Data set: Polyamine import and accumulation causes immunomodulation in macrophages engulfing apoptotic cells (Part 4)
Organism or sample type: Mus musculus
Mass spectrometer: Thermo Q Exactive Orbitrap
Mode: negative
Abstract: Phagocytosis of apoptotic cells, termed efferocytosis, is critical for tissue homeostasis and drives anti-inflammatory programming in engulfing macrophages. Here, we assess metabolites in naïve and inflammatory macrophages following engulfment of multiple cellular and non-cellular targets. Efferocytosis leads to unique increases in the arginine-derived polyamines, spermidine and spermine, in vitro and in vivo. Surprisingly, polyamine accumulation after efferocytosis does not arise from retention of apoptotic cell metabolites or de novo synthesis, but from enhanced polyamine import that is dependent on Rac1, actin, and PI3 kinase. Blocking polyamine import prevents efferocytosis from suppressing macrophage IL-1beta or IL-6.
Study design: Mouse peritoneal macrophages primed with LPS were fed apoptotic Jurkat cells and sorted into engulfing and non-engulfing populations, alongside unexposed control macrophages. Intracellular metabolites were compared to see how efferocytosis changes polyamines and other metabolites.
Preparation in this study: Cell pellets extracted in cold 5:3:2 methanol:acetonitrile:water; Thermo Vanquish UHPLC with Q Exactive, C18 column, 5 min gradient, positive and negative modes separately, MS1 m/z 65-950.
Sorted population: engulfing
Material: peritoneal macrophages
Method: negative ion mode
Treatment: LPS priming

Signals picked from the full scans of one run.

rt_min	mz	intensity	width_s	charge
2.61	91.002	1.2e4	13	-
2.61	206.075	1.2e4	5	-
2.61	94.924	1.0e4	11	-
2.61	133.003	1.0e4	3	-
2.61	181.072	9.7e3	3	-
2.61	124.026	9.5e3	3	-
2.62	253.217	5.7e4	3	-
2.62	174.085	1.3e4	8	-
2.63	224.068	1.0e4	2	-
2.63	150.041	8.3e3	2	-
2.63	114.008	1.7e4	3	-
2.63	190.036	1.0e4	7	-
2.63	202.109	1.0e4	14	-
2.64	140.938	1.3e4	16	-
2.64	249.089	1.1e4	4	-
2.64	199.098	9.3e3	3	-
2.64	168.999	9.3e3	6	-
2.65	185.065	9.8e3	6	-
2.65	193.036	1.3e4	8	-
2.65	185.070	1.2e4	6	-
2.65	253.095	9.2e3	6	-
2.66	248.973	2.8e4	2	-
2.66	500.277	1.6e4	6	-
2.66	207.088	1.4e4	21	-
2.66	141.066	1.4e4	27	-
2.66	222.078	1.3e4	4	-
2.66	253.120	1.2e4	5	-
2.66	109.050	1.1e4	21	-
2.66	124.039	1.1e4	12	-
2.66	167.035	1.1e4	6	-
2.66	122.046	1.0e4	6	-
2.66	377.299	1.0e4	3	-
2.66	257.079	1.0e4	2	-
2.66	195.051	9.5e3	7	-
2.67	116.924	3.8e4	5	-
2.67	219.088	1.8e4	52	-
2.67	176.065	1.6e4	28	-
2.67	240.089	1.1e4	3	-
2.67	283.264	1.1e4	3	-
2.67	293.126	9.9e3	4	-
2.67	67.000	9.5e3	2	-
2.67	157.122	8.8e3	4	-
2.67	69.016	1.6e4	44	-
2.67	209.057	9.5e3	3	-
2.68	167.020	1.4e4	7	-
2.68	126.066	1.3e4	35	-
2.69	147.055	1.4e4	26	-
2.69	187.025	1.2e4	5	-
2.69	156.040	1.1e4	5	-
2.69	99.007	1.1e4	10	-
2.70	183.030	1.3e4	5	-
2.70	377.290	1.1e4	2	-
2.70	137.022	1.1e4	2	-
2.71	111.038	1.8e4	53	-
2.71	93.021	8.5e3	7	-
2.73	241.217	8.3e4	2	-
2.73	305.248	3.5e4	2	-
2.73	108.046	2.0e4	3	-
2.73	389.289	1.6e4	2	-
2.73	98.043	1.1e4	5	-
2.73	147.043	9.4e3	4	-
2.73	116.931	2.6e4	9	-
2.73	114.008	1.7e4	4	-
2.73	241.120	1.3e4	26	-
2.74	170.071	1.3e4	17	-
2.74	213.077	1.0e4	10	-
2.74	234.099	9.6e3	4	-
2.74	158.010	8.6e3	4	-
2.75	162.049	1.2e4	16	-
2.75	94.979	1.2e4	9	-
2.75	107.060	1.1e4	8	-
2.75	377.290	1.1e4	2	-
2.75	122.046	1.1e4	9	-
2.76	249.089	1.1e4	3	-
2.76	201.052	1.1e4	6	-
2.77	94.924	1.4e4	14	-
2.77	123.901	1.4e4	13	-
2.77	181.072	1.1e4	4	-
2.77	139.069	1.1e4	15	-
2.77	168.077	1.1e4	24	-
2.77	157.061	1.0e4	7	-
2.77	246.099	9.9e3	8	-
2.78	271.095	1.1e4	4	-
2.79	154.040	1.1e4	7	-
2.79	124.026	1.0e4	10	-
2.79	178.025	8.5e3	2	-
2.79	162.085	8.4e3	6	-
2.79	147.074	1.3e4	22	-
2.79	179.093	1.2e4	10	-
2.79	147.019	1.1e4	3	-
2.79	257.079	1.0e4	3	-
2.79	185.065	9.7e3	6	-
2.79	125.045	9.5e3	2	-
2.80	153.867	1.7e4	19	-
2.80	214.109	1.7e4	53	-
2.80	174.886	1.6e4	45	-
2.80	137.890	1.3e4	17	-
2.80	293.127	1.1e4	7	-
2.80	157.122	9.6e3	2	-
2.80	222.078	9.6e3	8	-
2.80	267.111	9.4e3	3	-
2.80	169.061	9.3e3	3	-
2.80	159.041	8.5e3	4	-
2.81	114.008	1.8e4	4	-
2.81	256.095	1.6e4	13	-
2.81	156.065	1.3e4	26	-
2.81	224.068	1.1e4	6	-
2.81	68.994	1.0e4	10	-
2.81	235.073	9.5e3	2	-
2.81	102.955	8.8e3	4	-
2.81	182.949	8.6e3	5	-
2.81	116.971	8.0e3	4	-
2.82	331.264	2.8e4	2	-
2.82	253.095	9.4e3	3	-
2.83	98.043	9.2e3	3	-
2.83	118.014	1.0e4	3	-
2.84	114.008	1.8e4	4	-
2.84	269.115	8.5e3	3	-
2.84	213.078	8.4e3	2	-
2.85	185.070	1.3e4	3	-
2.85	137.058	8.2e3	3	-
2.86	119.007	1.1e4	5	-
2.87	201.041	1.2e4	7	-
2.88	242.104	8.4e3	4	-
2.89	116.931	2.6e4	17	-
2.89	119.945	1.5e4	7	-
2.89	239.077	1.1e4	14	-
2.89	253.120	1.1e4	3	-
2.89	156.040	1.0e4	4	-
2.89	242.115	9.9e3	4	-
2.89	140.938	1.1e4	4	-
2.89	280.095	9.6e3	8	-
2.89	68.994	9.5e3	3	-
2.89	193.036	9.1e3	5	-
2.89	164.009	9.0e3	4	-
2.90	213.052	1.4e4	6	-
2.90	71.012	1.2e4	6	-
2.91	209.057	1.4e4	13	-
2.91	125.009	1.1e4	4	-
2.91	116.923	3.1e4	6	-
2.91	154.040	1.2e4	3	-
2.92	194.056	1.1e4	4	-
2.92	87.044	1.5e4	12	-
2.92	235.073	1.1e4	3	-
2.93	511.472	8.8e4	2	1
2.93	301.238	7.4e4	2	-
2.93	351.220	6.9e4	3	-
2.93	269.212	1.9e4	2	-
2.93	374.281	1.6e4	2	-
2.93	162.053	1.5e4	46	-
2.93	96.027	1.2e4	4	-
2.93	337.236	1.1e4	2	-
2.94	286.215	2.6e4	2	-
2.94	192.088	1.4e4	25	-
2.94	417.340	1.4e4	2	-
2.94	122.046	1.2e4	11	-
2.94	179.020	1.1e4	3	-
2.94	291.111	1.1e4	16	-
2.95	99.007	1.4e4	7	-
2.95	91.002	1.2e4	10	-
2.95	115.005	1.1e4	4	-
2.96	116.923	6.2e4	19	-
2.96	170.071	9.5e3	3	-
2.96	265.095	1.3e4	2	-
2.97	270.111	1.8e4	7	-
2.97	106.051	1.4e4	10	-
2.97	611.543	3.0e4	2	-
2.97	305.126	1.5e4	20	-
2.97	187.098	1.3e4	3	-
2.97	136.033	1.1e4	10	-
2.98	248.973	2.7e4	5	-
2.99	192.052	1.8e4	23	-
2.99	276.100	1.6e4	11	-
2.99	137.071	1.4e4	3	-
2.99	148.025	1.2e4	2	-
2.99	129.019	1.7e4	7	-
2.99	534.408	1.5e4	6	-
2.99	173.009	1.5e4	5	-
2.99	183.041	1.5e4	4	-
2.99	153.867	1.2e4	3	-
2.99	176.082	1.2e4	4	-
3.00	127.000	2.5e4	28	-
3.00	282.110	1.8e4	61	-
3.00	244.083	1.6e4	16	-
3.00	291.111	1.6e4	6	-
3.00	265.147	1.5e4	40	-
3.00	213.052	1.4e4	2	-
3.00	171.041	1.3e4	3	-
3.00	206.075	1.1e4	4	-
3.00	151.069	1.0e4	2	-
3.01	226.092	1.6e4	22	-
3.01	150.041	1.4e4	6	-
3.01	109.050	1.3e4	2	-
3.01	205.965	1.2e4	5	-
3.01	174.049	1.2e4	3	-
3.01	242.104	1.1e4	2	-
3.01	202.109	9.5e3	4	-
3.01	181.036	1.4e4	2	-
3.01	159.041	1.3e4	5	-
3.01	160.038	1.2e4	2	-
